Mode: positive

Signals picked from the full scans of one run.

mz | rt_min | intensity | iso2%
537.523 | 15.62 | 7.0e1 | -
535.500 | 15.62 | 4.4e1 | -
138.979 | 15.62 | 2.9e1 | -
520.491 | 15.63 | 1.0e2 | -
678.681 | 15.63 | 6.5e1 | -
100.012 | 15.63 | 3.6e1 | -
481.475 | 15.63 | 1.6e1 | -
553.547 | 15.64 | 7.0e1 | -
498.505 | 15.64 | 6.8e1 | -
700.692 | 15.64 | 3.7e1 | -
515.527 | 15.64 | 2.5e1 | -
100.961 | 15.64 | 1.5e1 | -
534.509 | 15.64 | 1.0e2 | -
692.703 | 15.64 | 6.7e1 | -
497.489 | 15.64 | 3.8e1 | -
705.689 | 15.64 | 3.4e1 | -
573.432 | 15.64 | 2.5e1 | -
531.480 | 15.64 | 1.7e1 | -
756.734 | 15.64 | 1.5e1 | -
650.657 | 15.65 | 9.0e1 | -
558.509 | 15.65 | 7.6e1 | -
470.482 | 15.65 | 4.5e1 | -
468.457 | 15.65 | 3.8e1 | -
674.660 | 15.66 | 8.0e1 | -
465.264 | 15.66 | 7.0e1 | -
482.471 | 15.66 | 5.9e1 | -
625.660 | 15.66 | 5.0e1 | -
691.673 | 15.66 | 3.8e1 | -
450.418 | 15.66 | 1.7e1 | -
306.892 | 15.66 | 1.4e1 | -
526.533 | 15.67 | 1.2e2 | -
574.534 | 15.67 | 1.1e2 | -
636.646 | 15.67 | 1.1e2 | -
384.352 | 15.67 | 9.3e1 | -
600.552 | 15.67 | 8.1e1 | -
672.655 | 15.67 | 6.4e1 | -
525.517 | 15.67 | 6.3e1 | -
422.320 | 15.67 | 4.7e1 | -
184.993 | 15.68 | 1.1e2 | -
593.597 | 15.68 | 7.8e1 | -
